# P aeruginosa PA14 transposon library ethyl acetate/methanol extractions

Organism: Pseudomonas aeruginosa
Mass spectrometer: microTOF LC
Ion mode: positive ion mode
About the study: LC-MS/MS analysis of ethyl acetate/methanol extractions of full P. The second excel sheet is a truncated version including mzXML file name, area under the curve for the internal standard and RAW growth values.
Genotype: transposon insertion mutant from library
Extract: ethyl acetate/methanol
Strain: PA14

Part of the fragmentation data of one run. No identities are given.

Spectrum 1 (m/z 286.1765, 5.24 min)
119.070:3 130.066:3 146.060:10 147.068:13 158.053:4 159.067:3 161.048:5 173.074:3 174.055:7 175.061:67 175.139:4 176.073:4 184.072:4 186.055:72 187.057:5 188.068:28 200.071:6 201.075:3 202.085:6 203.090:5 216.099:3 286.179:100

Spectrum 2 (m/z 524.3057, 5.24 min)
85.026:11 116.989:9 153.136:15 189.149:11 201.004:14 205.093:9 211.128:77 245.106:13 252.129:9 263.042:12 263.114:22 305.126:19 339.177:11 347.139:11 349.145:9 357.186:52 381.254:100 382.754:10 391.243:10 392.158:9 409.171:16 411.204:13

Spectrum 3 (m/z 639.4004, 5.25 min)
171.062:4 183.105:3 184.098:4 199.094:4 244.127:3 246.093:4 248.197:3 276.115:4 287.137:2 315.199:4 362.236:4 391.175:4 399.035:5 449.076:3 553.295:7 567.290:4 637.325:3 639.406:100

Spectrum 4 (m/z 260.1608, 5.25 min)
146.060:15 147.064:49 162.064:21 175.063:100 176.065:19 185.086:21 186.049:28 188.067:45 199.094:22 200.103:23 258.143:32

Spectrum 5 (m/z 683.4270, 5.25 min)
83.051:8 135.117:6 139.115:7 153.127:18 155.081:8 171.137:8 179.065:6 181.160:13 199.166:13 200.179:8 278.173:7 279.141:10 288.213:8 354.219:9 355.221:10 410.306:7 490.231:6 541.330:6 598.310:6 683.436:100

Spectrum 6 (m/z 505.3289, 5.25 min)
69.071:2 79.052:1 82.073:1 85.026:4 97.063:5 101.064:1 107.089:3 109.102:3 115.081:1 135.116:21 136.121:4 153.126:100 154.131:5 155.131:1 171.137:36 172.138:6 189.150:1 464.194:1

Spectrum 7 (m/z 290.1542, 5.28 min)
120.043:2 134.058:3 146.063:4 147.067:7 148.074:3 153.040:2 175.061:30 176.065:7 176.999:3 177.075:2 181.041:2 188.069:11 190.074:2 203.083:2 204.035:2 219.165:2 221.104:2 227.092:6 242.159:3 245.106:10 263.116:7 288.194:100

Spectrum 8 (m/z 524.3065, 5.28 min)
85.026:13 153.128:25 170.996:15 171.134:27 203.019:18 211.127:83 227.097:21 245.100:39 263.042:29 263.117:41 271.117:17 287.119:32 305.135:15 317.127:13 329.128:11 331.143:17 357.186:67 381.259:100 391.169:22 409.186:12 415.237:39 433.244:27

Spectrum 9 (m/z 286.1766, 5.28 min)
115.057:3 130.066:3 144.076:4 146.057:12 147.067:7 158.056:5 159.066:3 160.041:3 174.049:6 175.061:59 176.068:5 176.185:3 186.053:66 187.053:5 188.069:12 189.079:5 202.086:9 203.090:3 212.108:3 247.134:3 284.327:3 286.180:100

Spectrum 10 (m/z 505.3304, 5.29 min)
81.071:3 83.088:1 87.084:1 93.070:1 95.087:2 97.062:2 107.084:6 109.102:2 111.109:1 135.117:24 136.118:2 153.127:100 154.129:7 155.132:1 171.137:48 172.140:5 189.149:1

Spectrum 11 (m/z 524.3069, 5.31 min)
85.032:21 153.126:23 154.133:15 169.045:16 171.139:21 177.001:13 201.012:17 203.023:14 209.089:18 211.130:74 227.094:12 263.043:16 263.115:31 287.116:15 313.124:13 317.124:12 323.129:13 357.189:59 358.190:13 381.263:100 409.175:12 433.251:19

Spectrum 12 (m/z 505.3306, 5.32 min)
83.086:3 93.071:3 95.081:1 97.062:4 101.058:2 107.086:4 109.098:1 111.115:5 112.122:1 135.116:33 136.119:3 136.936:1 153.127:100 154.129:5 155.069:1 171.138:55 172.141:4 189.147:3 292.220:1 299.257:1 317.148:1 330.136:1

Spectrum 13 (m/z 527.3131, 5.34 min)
98.973:5 159.005:7 185.008:5 187.056:11 211.132:66 216.953:8 244.167:5 245.099:14 263.149:5 271.190:6 288.115:7 305.130:6 329.029:5 357.189:100 358.188:23 381.260:91 382.273:10 383.269:6 397.219:5 409.170:9 419.175:7 524.220:7

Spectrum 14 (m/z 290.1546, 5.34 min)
83.063:3 85.020:3 89.974:3 125.998:3 129.064:2 130.063:3 146.062:9 159.066:7 162.047:3 175.063:32 176.067:8 186.041:2 187.059:4 188.068:11 189.041:7 207.060:3 221.071:3 227.090:4 263.109:8 264.120:2 287.186:10 288.195:100

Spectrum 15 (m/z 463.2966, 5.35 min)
155.152:6 156.075:8 170.097:5 196.120:7 203.899:6 240.990:4 249.112:4 252.058:8 277.090:5 287.186:9 377.194:4 401.177:4 415.253:5 419.164:6 420.177:5 437.188:15 463.297:100

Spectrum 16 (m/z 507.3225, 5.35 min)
83.086:3 85.028:4 89.021:1 97.066:5 107.089:6 111.110:6 112.122:2 115.077:2 121.061:2 125.134:4 135.115:17 153.126:100 154.129:23 155.130:2 156.075:2 171.137:63 172.139:6 186.093:2 189.146:3 193.144:2 263.240:2 371.871:2

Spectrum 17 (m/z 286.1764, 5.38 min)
128.045:3 129.057:3 146.059:13 147.062:8 148.058:4 149.029:3 174.054:12 175.062:77 176.067:12 186.055:62 187.060:10 188.067:11 200.071:8 201.079:12 202.087:7 204.099:2 210.089:3 211.115:3 217.112:3 244.177:2 284.341:2 286.177:100

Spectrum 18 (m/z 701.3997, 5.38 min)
85.028:5 129.057:6 169.039:5 171.137:5 211.132:5 223.032:4 245.034:4 310.205:5 315.102:38 316.112:5 332.077:5 357.173:5 409.291:68 410.290:18 411.291:5 503.241:12 504.236:6 531.276:8 538.249:4 555.347:14 699.361:29 701.406:100

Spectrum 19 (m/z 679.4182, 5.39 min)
83.087:6 85.031:13 95.087:8 107.083:13 111.075:11 135.113:17 153.055:8 153.126:97 154.127:7 163.147:45 171.137:83 172.135:7 181.156:100 182.159:8 189.073:6 189.148:7 199.167:91 200.171:14 217.181:7 239.091:15 275.111:11 293.119:12

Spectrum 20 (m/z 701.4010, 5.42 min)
153.055:9 155.057:9 169.045:20 199.175:9 203.026:10 207.017:9 211.128:9 221.023:9 255.123:11 263.043:19 306.132:9 315.104:94 316.111:15 349.145:9 357.188:14 383.227:9 409.290:76 410.291:27 503.242:25 555.346:30 699.359:55 701.409:100

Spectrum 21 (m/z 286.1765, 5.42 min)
104.046:3 146.057:10 147.066:10 148.074:2 156.075:3 158.056:3 159.064:5 162.052:3 163.039:3 175.063:53 176.063:8 186.055:50 187.055:5 187.120:4 188.072:14 189.078:3 200.074:7 202.084:5 216.105:3 247.134:6 255.144:3 286.178:100

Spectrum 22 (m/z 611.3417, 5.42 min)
71.054:52 129.057:39 173.010:66 185.007:100 201.006:82 239.104:49 270.162:48 281.158:52 305.115:40 317.114:51 322.952:46 326.168:42 331.148:54 373.137:42 391.162:60 395.351:43 397.160:66 525.475:45 561.296:52 585.068:51 608.455:45 609.396:55

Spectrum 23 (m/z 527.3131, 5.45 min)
111.085:6 165.129:4 169.040:7 185.021:5 211.131:30 212.136:13 229.137:5 263.116:6 301.101:8 305.297:6 331.148:6 357.188:38 359.192:6 368.192:5 381.258:62 382.265:13 409.170:6 437.188:5 523.268:7 524.261:12 525.239:6 527.320:100

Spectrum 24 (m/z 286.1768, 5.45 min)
119.015:4 130.069:3 146.062:14 147.067:25 158.072:3 159.067:3 171.104:3 172.086:4 174.055:6 175.063:60 176.071:3 184.072:9 186.055:46 187.057:8 188.069:9 200.073:11 201.077:6 202.083:16 203.090:4 205.193:3 240.137:3 286.178:100

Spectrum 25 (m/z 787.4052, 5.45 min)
145.087:5 153.127:4 159.059:3 180.133:4 223.089:3 247.164:3 287.164:4 322.163:4 323.136:3 347.135:3 376.173:5 376.260:4 377.249:3 440.299:3 446.230:4 511.196:4 528.314:5 561.279:3 571.214:4 751.831:6 785.521:5 787.409:100

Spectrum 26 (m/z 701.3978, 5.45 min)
142.063:10 169.051:11 177.109:7 203.035:7 211.131:14 239.158:16 245.104:7 301.134:8 306.144:7 315.107:36 333.116:21 359.427:7 409.294:34 410.289:12 465.775:7 503.262:8 555.352:26 556.359:8 589.332:7 698.452:9 699.360:100 701.398:79

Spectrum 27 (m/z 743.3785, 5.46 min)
111.119:4 147.042:5 156.075:3 229.146:3 235.109:2 241.099:3 244.127:4 267.154:2 274.180:3 346.186:2 371.170:2 396.125:4 402.199:4 451.240:3 541.211:2 553.319:3 627.294:2 678.922:2 729.523:2 741.468:2 743.388:100

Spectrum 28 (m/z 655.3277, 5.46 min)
155.176:7 171.012:6 171.137:7 236.097:6 239.212:8 242.179:10 255.160:5 256.173:7 282.281:5 283.106:7 325.248:5 337.090:5 349.109:7 352.117:6 380.164:9 381.271:5 419.315:5 511.387:12 512.422:5 541.642:11 653.432:16 655.332:100

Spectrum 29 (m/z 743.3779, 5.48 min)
71.086:2 145.070:3 148.058:3 188.072:2 194.072:2 221.085:2 235.099:2 238.169:2 309.174:2 379.171:3 382.253:2 383.265:2 385.189:2 391.180:2 406.267:3 490.245:2 507.212:2 538.235:2 739.673:1 741.505:2 743.386:100

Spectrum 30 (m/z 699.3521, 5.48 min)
89.064:3 124.984:2 144.083:2 148.046:2 177.109:2 181.153:2 185.068:2 193.070:2 199.166:3 211.128:2 239.091:2 239.149:4 258.116:2 315.103:6 341.270:2 366.348:2 409.291:8 410.306:3 503.237:5 555.339:6 697.444:3 699.359:100

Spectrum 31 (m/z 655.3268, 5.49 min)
111.025:56 153.135:32 171.137:64 199.130:44 215.136:41 230.112:61 241.089:44 256.163:46 314.114:58 343.274:36 350.289:42 359.125:42 422.716:56 447.106:47 483.214:49 511.393:69 512.393:44 555.090:34 593.300:34 635.864:51 653.429:100

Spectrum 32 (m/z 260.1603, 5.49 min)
93.053:8 98.986:7 130.064:11 146.056:13 147.063:8 155.033:11 158.064:7 159.067:11 160.066:7 167.043:8 172.073:11 174.068:7 175.061:58 176.072:13 186.056:25 188.072:8 189.070:8 202.101:6 214.080:7 214.927:8 258.150:8 260.164:100

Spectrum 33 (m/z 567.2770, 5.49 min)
105.069:9 114.054:4 133.100:5 185.086:5 192.804:9 225.035:4 228.125:4 253.183:5 299.875:4 384.152:4 393.174:4 491.262:4 565.377:15 567.282:100

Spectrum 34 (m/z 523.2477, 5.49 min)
83.046:9 112.122:5 149.130:6 153.127:5 168.145:5 171.136:12 185.138:6 186.151:10 212.061:9 278.216:6 308.378:6 321.260:7 323.124:8 326.156:9 326.997:8 373.224:6 386.091:8 405.158:8 481.380:8 505.821:7 521.347:28 523.252:100

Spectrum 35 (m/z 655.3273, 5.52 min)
78.007:1 83.086:1 92.078:1 107.073:1 150.042:1 171.137:2 233.119:2 241.083:1 241.168:1 255.164:1 260.173:1 275.024:1 398.182:1 402.058:1 404.169:1 458.662:1 511.397:1 559.242:1 626.782:2 628.810:1 653.430:4 655.334:100

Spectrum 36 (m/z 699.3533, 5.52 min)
85.026:4 169.042:2 174.009:2 263.044:3 267.112:3 301.167:4 315.107:3 333.119:5 358.164:3 358.677:4 392.302:3 403.183:3 409.280:6 410.296:3 419.719:4 503.241:10 526.206:3 555.329:3 573.256:3 575.380:3 691.903:3 699.361:100

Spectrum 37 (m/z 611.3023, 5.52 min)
145.087:2 147.059:2 148.027:2 149.037:2 176.998:3 186.084:3 214.108:3 271.127:3 281.051:1 282.281:2 305.129:3 308.165:2 336.154:3 349.168:2 396.162:2 409.195:2 423.253:2 486.652:2 505.762:3 609.385:1 611.307:100

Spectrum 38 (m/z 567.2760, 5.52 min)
105.069:5 124.991:4 133.078:3 147.044:5 159.003:5 170.088:3 269.116:3 284.147:3 303.139:5 314.147:5 316.150:5 334.147:3 342.271:4 397.051:3 411.209:5 465.252:4 542.784:4 552.389:4 565.371:8 567.279:100

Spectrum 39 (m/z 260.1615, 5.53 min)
130.065:7 133.056:7 146.053:8 147.066:11 159.064:4 167.034:10 175.061:50 176.073:12 186.049:7 188.068:16 190.088:5 203.062:7 258.153:5 260.163:100

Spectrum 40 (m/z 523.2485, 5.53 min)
135.115:6 136.115:4 144.098:5 153.134:5 154.127:7 167.158:6 171.154:4 185.155:4 189.148:4 225.112:4 241.010:5 243.201:5 286.192:4 292.078:5 292.154:7 371.182:4 401.176:4 409.350:4 477.276:5 520.271:5 521.332:15 523.252:100

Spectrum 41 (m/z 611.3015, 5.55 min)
107.084:1 121.032:1 122.037:1 143.006:1 147.044:1 149.037:1 240.090:1 241.089:1 245.034:1 273.135:1 274.137:1 287.153:1 289.100:1 295.092:1 331.143:1 382.254:1 503.271:1 557.555:1 575.181:1 608.081:1 609.417:1 611.307:100

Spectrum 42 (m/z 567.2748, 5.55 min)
140.079:2 147.067:2 159.083:2 168.951:2 192.097:2 199.130:3 208.061:2 234.074:2 282.142:2 297.253:3 309.162:2 313.368:2 314.215:1 355.089:2 401.393:2 479.255:2 564.234:1 564.400:2 565.382:1 567.280:100

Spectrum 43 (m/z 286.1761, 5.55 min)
104.052:6 105.036:3 107.058:3 130.065:3 132.043:3 146.061:10 147.064:4 159.059:2 161.051:2 174.053:22 175.060:47 176.067:11 183.105:2 186.052:49 187.055:8 188.072:23 200.070:8 202.089:5 213.074:6 214.120:3 284.330:3 286.179:100

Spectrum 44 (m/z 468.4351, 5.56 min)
84.082:5 85.061:5 89.063:4 95.083:7 102.087:7 103.092:6 105.069:4 184.167:4 245.024:5 269.074:4 310.306:4 311.291:73 312.299:17 328.318:13 329.318:8 368.351:100 369.355:18 394.375:4 401.168:4 409.686:5 439.175:5 468.435:26

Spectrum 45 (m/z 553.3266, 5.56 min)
147.075:8 169.042:19 203.031:8 211.131:30 233.080:7 245.114:13 289.133:8 292.110:8 317.125:10 327.158:8 337.020:10 340.320:10 357.185:61 358.204:9 383.219:12 407.274:66 408.272:17 409.290:15 427.182:8 466.394:8 531.012:8 553.331:100

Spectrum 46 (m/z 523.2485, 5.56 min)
97.099:4 148.073:2 149.130:3 167.133:5 168.148:3 185.172:3 189.052:3 211.134:3 237.107:3 262.135:4 271.169:4 297.231:3 301.134:3 305.196:2 310.160:3 381.196:3 407.109:3 409.260:3 416.188:3 460.014:2 519.835:3 523.253:100

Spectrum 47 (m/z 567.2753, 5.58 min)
110.073:1 147.059:1 148.050:1 199.094:1 203.026:1 218.175:1 228.019:1 261.125:1 286.182:2 368.339:1 389.895:1 403.235:1 472.027:1 505.218:1 565.388:2 567.282:100

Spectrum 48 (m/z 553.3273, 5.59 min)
169.045:7 201.008:5 203.026:7 211.128:39 212.130:9 227.086:5 263.037:5 271.116:5 273.136:6 283.259:5 289.137:7 290.149:5 305.125:5 331.148:5 340.320:7 357.186:54 358.183:15 359.188:6 407.277:51 408.280:11 409.180:7 553.332:100

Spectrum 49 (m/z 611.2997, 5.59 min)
133.085:4 145.064:3 148.066:4 149.130:4 189.096:2 246.103:3 253.112:3 263.137:2 286.171:3 299.147:4 313.165:3 317.125:3 332.158:4 338.343:2 347.123:3 381.246:3 409.170:3 409.260:3 487.243:4 595.102:5 609.273:3 611.302:100

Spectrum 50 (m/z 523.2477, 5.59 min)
93.078:1 119.077:1 146.064:1 153.123:1 164.041:2 173.086:1 185.008:2 198.133:1 201.096:1 277.111:2 315.674:1 349.168:1 375.258:1 377.224:1 406.287:2 472.193:2 478.405:1 521.338:2 523.251:100

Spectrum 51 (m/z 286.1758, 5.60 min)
81.065:3 115.057:3 130.058:3 131.078:3 142.063:3 146.058:6 147.066:11 154.067:3 157.031:3 159.062:4 162.047:5 166.056:5 174.053:4 175.065:18 176.060:3 186.056:52 187.051:12 188.071:14 244.087:3 275.173:3 284.178:3 286.180:100

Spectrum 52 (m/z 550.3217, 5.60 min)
91.053:9 137.135:12 158.995:9 171.137:21 191.020:9 211.130:51 221.040:15 245.038:10 271.124:11 281.126:13 287.124:14 298.067:10 305.124:14 317.126:13 331.136:9 357.188:100 358.195:14 373.157:10 407.272:69 408.281:13 410.185:10 441.248:12

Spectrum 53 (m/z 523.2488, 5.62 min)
105.076:1 133.085:1 135.078:1 147.052:1 150.050:1 153.126:1 154.122:1 163.153:1 186.981:1 190.097:1 193.132:1 213.111:1 256.010:1 345.142:1 358.328:1 429.307:1 453.788:1 482.107:1 520.179:1 521.350:1 523.254:100

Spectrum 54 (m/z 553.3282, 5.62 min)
104.039:6 134.087:6 149.123:8 170.055:9 211.129:36 214.117:7 229.127:9 237.146:9 244.137:8 245.094:8 255.142:7 263.041:17 282.249:7 340.313:11 357.187:72 358.188:23 383.197:12 407.271:83 408.268:27 409.144:7 410.298:8 553.329:100

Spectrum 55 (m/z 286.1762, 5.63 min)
103.053:2 145.049:4 146.060:9 147.059:3 158.056:3 162.047:3 170.063:3 175.061:43 176.066:4 184.072:5 186.055:62 188.068:14 190.074:4 198.088:3 200.073:11 201.076:6 202.090:5 224.940:3 257.194:3 270.173:4 271.190:3 286.178:100

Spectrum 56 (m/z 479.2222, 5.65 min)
165.121:2 188.151:2 201.114:2 217.107:2 218.156:2 263.137:1 295.136:2 299.147:1 354.009:2 426.209:1 433.225:1 455.161:2 479.226:100

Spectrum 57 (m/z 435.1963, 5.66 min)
162.072:4 193.105:3 221.103:3 234.103:6 263.116:3 325.190:5 329.168:3 343.333:4 345.225:3 373.236:4 433.019:2 433.278:3 435.200:100

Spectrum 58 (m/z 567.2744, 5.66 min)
85.026:4 102.092:8 123.117:7 144.075:3 147.052:3 179.048:2 196.084:3 201.006:3 207.124:2 236.146:3 245.144:2 263.137:4 305.158:2 311.288:8 328.312:2 368.353:43 369.344:7 394.372:4 395.389:3 565.385:1 567.282:100

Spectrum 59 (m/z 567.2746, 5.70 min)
102.085:9 123.115:10 154.138:5 167.150:6 221.090:6 284.180:6 286.171:5 311.288:16 312.280:7 333.030:5 345.889:7 352.033:5 368.351:70 369.358:14 369.968:8 370.360:6 381.258:11 399.328:6 402.160:5 408.809:5 450.454:6 567.280:100

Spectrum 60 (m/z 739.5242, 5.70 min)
206.089:8 211.051:11 211.129:10 287.142:8 291.153:10 294.950:8 381.257:100 382.254:35 403.248:7 425.196:7 472.332:8 737.370:5 737.533:6

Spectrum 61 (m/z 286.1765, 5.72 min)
117.055:4 132.058:4 146.059:12 147.069:7 156.075:5 159.059:4 174.054:9 175.064:62 176.064:10 184.081:8 186.053:81 187.056:4 188.070:24 189.077:10 190.088:3 199.077:4 200.074:5 202.087:4 204.126:4 216.090:5 228.105:4 286.178:100

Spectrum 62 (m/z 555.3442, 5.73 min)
169.045:12 185.016:10 187.057:27 199.166:13 211.131:57 222.109:9 227.124:11 239.165:25 284.190:10 305.129:12 315.153:10 329.179:11 340.328:14 357.187:85 358.195:20 359.182:11 385.213:36 407.275:67 409.288:100 410.284:11 553.337:50 555.352:98

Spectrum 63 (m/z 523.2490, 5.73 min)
161.140:6 247.068:8 297.121:6 340.116:6 357.170:4 453.829:6 460.425:4 523.252:100
